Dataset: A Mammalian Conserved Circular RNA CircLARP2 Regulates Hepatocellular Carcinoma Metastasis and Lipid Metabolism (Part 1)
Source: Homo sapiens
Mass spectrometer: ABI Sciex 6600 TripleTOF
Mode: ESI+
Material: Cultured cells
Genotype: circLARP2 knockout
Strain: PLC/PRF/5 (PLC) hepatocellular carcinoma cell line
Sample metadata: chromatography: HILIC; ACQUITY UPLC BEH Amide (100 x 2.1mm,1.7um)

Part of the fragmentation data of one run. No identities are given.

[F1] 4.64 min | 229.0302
m/z (Th)  Height
70.0636  100
70.0718  31
79.9790  16
81.9947  62
86.0949  31
86.9563  62
93.9909  16
113.0671  16
115.9799  16
142.0008  31
144.0056  16

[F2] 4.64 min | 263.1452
m/z (Th)  Height
40.9608  50
86.0923  50
126.0520  50
143.0140  50
179.1039  50
204.0929  100
221.1226  100
246.1209  100

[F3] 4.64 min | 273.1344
m/z (Th)  Height
108.0759  4
137.0727  100

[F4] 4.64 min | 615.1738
m/z (Th)  Height
112.8953  8
137.0727  8
160.9020  8
176.8674  8
416.2672  15
615.1721  100

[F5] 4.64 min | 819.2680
m/z (Th)  Height
112.8953  25
137.0677  25
186.0703  25
204.0809  100
225.9611  25
237.9861  25
292.0905  25
292.1049  25
366.1123  25
366.1311  50
454.1452  25

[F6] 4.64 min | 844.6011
m/z (Th)  Height
112.8983  50
225.9716  50
227.9680  50
237.9796  50
490.4803  100
502.4911  100
502.5100  50

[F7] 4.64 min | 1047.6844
m/z (Th)  Height
237.9840  7
238.9887  7
860.7526  7
987.7774  7
1044.4539  7
1047.6990  100

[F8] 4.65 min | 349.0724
m/z (Th)  Height
40.9590  7
84.0445  7
96.0029  7
96.0139  7
112.0012  7
121.9911  14
124.0078  84
140.0002  21
140.0118  7
144.0191  14
156.0358  14
167.9980  67
188.0056  14
200.0261  100

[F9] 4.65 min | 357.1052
m/z (Th)  Height
136.0578  33
163.9825  67
214.0154  33
249.0395  33
249.0661  33
266.0889  100
267.1122  67
277.0369  33
294.0631  33
311.1036  33
339.0582  33

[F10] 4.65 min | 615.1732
m/z (Th)  Height
177.1030  8
237.9840  8
466.0662  8
522.4870  8
613.4238  8
615.1756  100

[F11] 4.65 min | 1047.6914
m/z (Th)  Height
1047.4670  12
1047.5580  12
1047.6716  69
1047.7080  100
1047.7717  23
1047.9127  12
1048.0447  12

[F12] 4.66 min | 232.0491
m/z (Th)  Height
56.0499  8
60.0797  4
82.9953  8
84.0470  19
85.0264  15
106.0837  8
116.0706  4
119.0308  8
126.0471  11
133.0876  25
146.0582  8
160.0741  11
161.0837  100
184.0458  8

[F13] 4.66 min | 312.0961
m/z (Th)  Height
70.0647  50
85.0419  50
86.1001  50
88.0354  50
112.8847  50
132.1022  50
137.0660  100
138.0681  50
138.0796  100
177.0224  50
192.0734  50

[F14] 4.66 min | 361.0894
m/z (Th)  Height
69.0649  6
69.0743  6
81.0684  12
124.0045  55
139.9934  12
156.0303  17
167.9960  23
182.0078  12
200.0299  100
214.0357  12
242.0941  12
311.0562  17
325.0696  12
343.0647  12

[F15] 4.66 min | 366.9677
m/z (Th)  Height
138.0549  67
139.0605  33
161.9857  100
173.9991  67
196.0177  33
206.0265  67
206.0507  100
303.0341  67
331.0636  33
335.0565  67
335.0925  33

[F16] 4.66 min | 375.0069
m/z (Th)  Height
206.0467  100
222.0113  50

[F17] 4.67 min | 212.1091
m/z (Th)  Height
40.9572  9
40.9626  9
56.0457  9
56.0531  17
84.0419  100
97.0479  9
111.0588  9
126.0629  9
136.0577  26
212.1076  9

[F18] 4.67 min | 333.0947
m/z (Th)  Height
128.0365  50
157.0712  50
184.0305  50
207.0706  100
211.0835  50
240.0672  50
253.0603  50
255.0493  50

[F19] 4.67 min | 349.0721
m/z (Th)  Height
124.0061  100
139.9951  6
144.0071  6
156.0321  6
167.9887  18
168.0015  24
182.0116  6
188.0073  12
188.0131  6
200.0239  54
200.0458  6
317.0503  6

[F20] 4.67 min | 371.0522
m/z (Th)  Height
71.0823  33
101.0573  33
111.0499  33
118.0883  33
129.0497  33
133.0795  33
138.0565  33
150.0488  33
186.0663  33
208.0039  33
227.9827  33
242.0023  67
242.0176  100
339.0449  100

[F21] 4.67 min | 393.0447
m/z (Th)  Height
206.0285  50
206.0366  25
209.9845  50
210.0090  50
222.0134  100
222.0239  50
242.1226  25

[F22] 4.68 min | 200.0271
m/z (Th)  Height
54.9872  20
67.9739  20
70.0635  40
93.9935  20
96.0083  20
98.9760  100
124.0108  40

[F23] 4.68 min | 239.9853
m/z (Th)  Height
40.9599  100
98.9732  50
122.0671  25
165.0511  25
166.0619  25
166.0709  25
168.0816  25
179.0661  25
179.0868  50
195.0842  50

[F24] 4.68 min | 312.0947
m/z (Th)  Height
85.0380  100
112.8892  100
138.0730  100
177.0354  100

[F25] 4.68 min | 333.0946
m/z (Th)  Height
108.0305  50
151.0661  50
184.0324  50
184.0572  50
207.0504  50
247.0629  100
253.0558  50

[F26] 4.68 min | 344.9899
m/z (Th)  Height
72.0773  50
140.0549  50
166.0510  100
184.0267  100
184.0496  100
189.0415  50
191.0717  50
195.0528  50
205.0796  100
235.0360  50
235.0597  50
241.0741  50
249.0703  100
295.0806  100

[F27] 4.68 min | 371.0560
m/z (Th)  Height
70.0682  67
71.0858  67
101.0559  33
104.0528  33
111.0380  33
118.0822  33
138.0548  33
144.0661  33
150.0591  33
181.9566  33
197.1170  33
241.9979  33
339.0190  100
339.0397  100

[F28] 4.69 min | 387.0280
m/z (Th)  Height
214.9454  100

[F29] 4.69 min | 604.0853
m/z (Th)  Height
222.0113  74
222.0259  59
237.9837  100
238.0011  59
239.9866  15
383.0545  15
405.0671  29
421.0251  15

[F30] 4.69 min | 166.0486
m/z (Th)  Height
42.0325  4
56.0478  4
74.0592  8
77.0406  12
79.0529  8
79.0591  4
82.9953  4
84.0007  8
91.0511  12
93.0694  19
103.0518  50
104.0399  4
118.0684  8
120.0771  100

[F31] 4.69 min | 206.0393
m/z (Th)  Height
59.0624  25
82.9953  100
119.0691  25
124.0249  50
140.0599  25
144.0729  25
147.0670  50

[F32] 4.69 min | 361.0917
m/z (Th)  Height
88.0182  5
96.0096  5
121.9879  5
124.0061  64
139.9967  5
156.0303  11
167.9960  15
182.0059  5
200.0199  100
265.0466  8
311.0438  5
311.0636  5
325.0721  5
343.0699  8

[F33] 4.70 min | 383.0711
m/z (Th)  Height
162.0840  13
189.9797  65
189.9971  26
222.0155  65
236.0108  26
236.0216  52
240.0149  39
254.0224  13
254.0381  13
291.0392  13
310.0854  13
319.0149  52
351.0490  100
365.0667  26

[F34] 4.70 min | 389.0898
m/z (Th)  Height
76.9912  4
129.0497  4
174.0083  8
174.0195  8
188.0285  4
206.0406  100

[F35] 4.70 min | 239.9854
m/z (Th)  Height
40.9598  100
98.9662  33
139.0637  33
165.0636  67
168.0851  67
179.0697  33
189.9698  33
196.0804  33

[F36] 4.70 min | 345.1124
m/z (Th)  Height
108.0275  33
140.0498  33
158.0588  33
162.0105  33
166.0454  33
181.0402  67
184.0513  67
189.0491  100
191.0657  67
227.0434  67
235.0488  67
249.0679  100
267.0956  100
327.1044  67

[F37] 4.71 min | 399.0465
m/z (Th)  Height
40.9580  18
97.0270  53
102.0527  35
136.0641  100
145.0256  18
250.0735  35
250.0891  71
270.0040  35

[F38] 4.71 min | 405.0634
m/z (Th)  Height
86.0961  3
184.9293  3
189.9950  3
206.0364  14
206.0525  3
222.0174  100
244.0020  3
244.0833  3

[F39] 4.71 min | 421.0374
m/z (Th)  Height
200.0157  11
200.0376  5
205.9638  5
222.0132  75
237.2535  5
237.9857  100
301.0630  5
343.0852  5

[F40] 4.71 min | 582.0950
m/z (Th)  Height
184.0608  10
222.0216  56
237.9640  10
237.9987  19
263.1373  10
263.1533  10
371.0133  10
382.9826  10
383.0706  19
388.9901  19
389.0122  10
399.0398  80
399.0735  29
582.1024  100

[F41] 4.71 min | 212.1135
m/z (Th)  Height
70.0646  25
83.0490  50
98.0679  25
108.0538  25
110.0362  25
112.0620  25
136.0658  100
137.0625  25

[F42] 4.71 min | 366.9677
m/z (Th)  Height
173.9989  20
174.0100  20
188.0226  20
206.0485  100
220.0431  20
224.0320  40
238.0486  20
303.0363  40
317.0574  40
335.0690  40
335.0922  20

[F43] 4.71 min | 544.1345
m/z (Th)  Height
222.0069  20
319.0121  20
351.0435  20
383.0624  100
383.0844  80
462.0392  20
494.0711  20
512.0926  20

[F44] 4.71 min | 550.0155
m/z (Th)  Height
206.0384  50
206.0525  25
221.0845  25
222.0111  50
323.9453  25
366.9779  25
367.0694  25
367.0855  50
388.9512  100
389.0815  25
532.1147  50

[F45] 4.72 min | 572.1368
m/z (Th)  Height
206.0404  100
222.0027  16
388.9706  16
389.0760  41
389.0981  52
389.1148  41
572.1404  25

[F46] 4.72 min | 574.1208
m/z (Th)  Height
206.0485  33
207.9976  33
222.0027  33
237.9683  33
389.0926  33
428.0605  67
428.0780  100
428.1100  33
457.0898  33
501.0767  33
501.0956  100
501.1302  33
560.1107  33

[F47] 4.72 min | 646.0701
m/z (Th)  Height
206.0465  100
222.0153  100
237.9748  50
389.0815  100
404.9027  50
404.9282  100
405.0611  100
405.0837  50
462.9942  50
463.0244  100
463.0819  50
572.0093  50
572.1236  50

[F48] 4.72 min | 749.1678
m/z (Th)  Height
206.0283  12
237.9900  12
404.9480  12
566.0828  24
566.1229  36
566.1430  24
587.9449  12
587.9654  36
587.9893  24
588.0438  12
588.0915  12
749.1581  100

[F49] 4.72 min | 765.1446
m/z (Th)  Height
237.9792  25
355.2051  25
566.0895  50
566.1163  100
566.1296  50
582.0718  75
582.0888  75
604.0166  25
604.0684  25

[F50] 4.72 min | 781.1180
m/z (Th)  Height
582.0888  100
582.1091  50
582.1295  50
598.0567  50
598.0842  25
749.0543  25
781.1075  100

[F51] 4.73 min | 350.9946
m/z (Th)  Height
157.0028  100
350.9969  100

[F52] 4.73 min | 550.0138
m/z (Th)  Height
206.0470  40
222.0033  20
222.0242  20
329.0039  20
366.9842  40
367.0784  20
367.1215  40
388.9550  100
532.1160  20

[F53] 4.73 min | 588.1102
m/z (Th)  Height
206.0369  17
222.0075  100
237.9971  11
389.0659  6
389.0797  11
389.1102  6
404.9292  6
404.9518  6
405.0395  11
405.0649  33
523.9562  6
527.9976  6
588.1066  6

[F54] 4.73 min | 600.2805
m/z (Th)  Height
222.0096  8
237.9928  16
239.9892  8
263.1448  8
401.0251  8
401.0560  8
406.9677  8
415.2416  8
582.2462  58
582.2767  100

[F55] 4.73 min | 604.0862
m/z (Th)  Height
206.0369  9
222.0179  93
237.9819  100
404.9122  9
405.0197  9
405.0677  49
405.0876  18
420.8615  9
420.9999  9
421.0374  27
421.0547  18
544.0789  9

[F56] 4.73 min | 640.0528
m/z (Th)  Height
221.9991  25
237.9863  25
383.0524  25
441.0145  25
566.0809  25
566.1210  50
582.1038  100
582.1174  25
640.0534  25

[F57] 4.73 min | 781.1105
m/z (Th)  Height
237.9841  15
237.9971  15
582.0665  23
582.0903  100
582.1276  31
598.0273  8
598.0616  23
598.1063  8
619.9182  8
619.9776  15
680.0758  8
721.0930  8
749.1716  8

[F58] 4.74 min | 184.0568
m/z (Th)  Height
45.0334  33
56.0500  33
60.0809  33
61.0114  67
71.0705  33
83.0018  100
84.0807  33
86.0910  100
86.1054  67
98.9832  100
98.9916  33
125.0004  100

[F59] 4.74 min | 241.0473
m/z (Th)  Height
40.9599  6
67.9821  11
93.9910  6
96.0126  22
98.9762  48
121.9897  6
124.0016  100
139.9986  6
167.9890  6

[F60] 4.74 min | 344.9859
m/z (Th)  Height
160.9057  50
166.0477  50
184.0537  100
189.0437  50
191.0681  100
206.0248  50
227.0546  100
249.0574  50
267.0825  50
295.0666  50
313.0749  50
327.1027  50

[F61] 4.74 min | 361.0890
m/z (Th)  Height
96.0139  11
116.0496  5
124.0094  70
137.0662  5
142.0160  5
154.0238  5
156.0218  5
156.0323  26
167.9981  21
182.0062  5
200.0182  100
200.0441  5
325.0726  16
343.0652  11

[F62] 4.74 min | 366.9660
m/z (Th)  Height
161.9948  50
206.0490  100
317.0533  50
335.0647  50

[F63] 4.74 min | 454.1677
m/z (Th)  Height
239.9783  100
437.1307  100

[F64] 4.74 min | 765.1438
m/z (Th)  Height
237.9841  20
566.0809  20
566.1378  60
582.0970  80
582.1343  20
603.9491  20
765.1485  100

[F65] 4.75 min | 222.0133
m/z (Th)  Height
54.9831  9
69.0311  9
83.0081  9
84.0458  17
87.0454  9
91.0579  9
96.0387  9
98.9775  100
126.0551  9
138.0583  17
144.0696  9
159.0624  9

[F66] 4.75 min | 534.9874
m/z (Th)  Height
237.9861  100
437.0158  3

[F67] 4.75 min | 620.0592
m/z (Th)  Height
222.0178  29
237.9883  100
420.9103  3
421.0400  27
437.0041  5
437.0217  3

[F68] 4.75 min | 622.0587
m/z (Th)  Height
176.8767  23
176.8861  6
222.0199  39
223.9420  6
224.0009  12
225.9611  6
225.9695  6
237.9883  100
238.9931  12
239.9890  98
421.0400  23
422.9019  18
423.0377  23
439.0598  12

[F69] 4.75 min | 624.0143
m/z (Th)  Height
225.9716  6
237.9905  100
424.9938  5
437.0011  7
437.0246  5

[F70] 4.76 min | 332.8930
m/z (Th)  Height
136.9411  100

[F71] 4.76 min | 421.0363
m/z (Th)  Height
119.9295  6
176.8692  12
178.8708  12
222.0073  66
222.0220  44
222.0304  6
237.9883  100
238.9800  12
239.0083  6
240.9806  6
339.9333  12
339.9489  12

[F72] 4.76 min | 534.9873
m/z (Th)  Height
237.9861  100

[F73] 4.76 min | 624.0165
m/z (Th)  Height
176.8749  4
225.9716  12
237.9926  100
238.9887  4
239.9847  4
424.9851  9
425.0083  7
437.0158  5

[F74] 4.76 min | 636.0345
m/z (Th)  Height
237.9861  100
437.0129  12

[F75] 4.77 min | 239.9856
m/z (Th)  Height
40.8413  5
40.9608  100

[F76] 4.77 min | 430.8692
m/z (Th)  Height
136.9410  100
234.9155  6

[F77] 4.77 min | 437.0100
m/z (Th)  Height
138.9397  3
140.9327  3
176.8766  3
178.8801  3
237.9882  100
238.9864  11
239.9889  10
240.9935  15

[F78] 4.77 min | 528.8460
m/z (Th)  Height
136.9394  100
234.9177  78

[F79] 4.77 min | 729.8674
m/z (Th)  Height
176.8748  12
234.9241  10
236.9141  10
237.9903  81
239.9911  33
332.8892  7
334.8972  10
335.9678  100
337.9669  76
433.9336  56
435.9352  62
473.8736  16
473.8920  17
533.9420  6

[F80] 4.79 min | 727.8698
m/z (Th)  Height
136.9410  3
176.8748  4
234.9134  13
235.9116  4
237.9882  79
332.8892  18
333.8847  5
334.8972  6
335.9678  93
433.9395  100
531.9080  6

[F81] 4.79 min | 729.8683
m/z (Th)  Height
136.9427  8
176.8766  11
234.9177  12
236.9141  8
237.9838  92
239.9846  31
332.8892  11
334.8792  11
335.9704  100
337.9592  62
433.9453  89
435.9411  88
473.8767  11
533.9095  8

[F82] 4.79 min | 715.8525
m/z (Th)  Height
136.9361  12
136.9459  7
176.8729  7
225.9630  71
234.9155  27
237.9794  5
237.9881  5
239.9867  5
323.9432  100
332.8917  22
417.9544  5
417.9917  5
421.9283  100
519.8945  7

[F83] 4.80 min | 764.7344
m/z (Th)  Height
136.9361  3
176.8766  50
234.9090  3
274.8541  5
323.9407  3
332.8891  3
332.9096  3
371.6609  3
372.8322  100
470.8042  66
568.7647  11

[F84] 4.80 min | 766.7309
m/z (Th)  Height
176.8766  49
178.8744  39
234.9284  10
274.8495  7
330.8259  10
332.9019  7
372.8322  100
374.8264  96
412.7450  7
470.7951  37
472.8004  59
570.7437  10
570.7672  19
570.8008  13

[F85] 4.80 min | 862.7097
m/z (Th)  Height
176.8747  17
234.9155  8
332.8814  5
332.9173  5
372.8241  100
470.8103  96
470.8530  5
508.7819  5
568.7915  90
606.7938  5
666.7686  44
666.8194  8

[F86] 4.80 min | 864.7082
m/z (Th)  Height
234.9090  17
372.8322  37
374.8101  22
374.8264  57
470.8134  44
472.7913  62
472.8127  87
528.8658  17
568.7781  59
568.7982  41
570.7739  100
608.6956  17
668.7694  55
668.7985  21

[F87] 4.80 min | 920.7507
m/z (Th)  Height
234.9219  5
332.9019  46
430.8770  21
528.8464  100
626.8361  37

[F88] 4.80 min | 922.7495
m/z (Th)  Height
234.9133  9
236.9119  6
332.8866  49
334.8894  23
430.8566  16
432.8774  23
470.8103  6
528.8625  72
530.8422  100
568.7814  10
568.8016  8
626.8114  24
628.8360  43
666.7650  14

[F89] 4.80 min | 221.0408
m/z (Th)  Height
40.9617  100
132.0425  20

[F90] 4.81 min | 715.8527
m/z (Th)  Height
136.9393  5
176.8673  5
225.9736  71
234.9198  39
321.9432  7
323.9432  100
332.8891  26
332.9045  24
421.9369  87
430.8800  5
519.8976  7
519.9233  5

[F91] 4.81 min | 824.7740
m/z (Th)  Height
136.9393  5
234.9155  32
236.9076  11
332.8917  100
334.8894  75
372.8376  7
430.8683  33
432.8687  41
470.8012  10
528.8529  27
530.8486  59
568.7814  10
628.8360  5
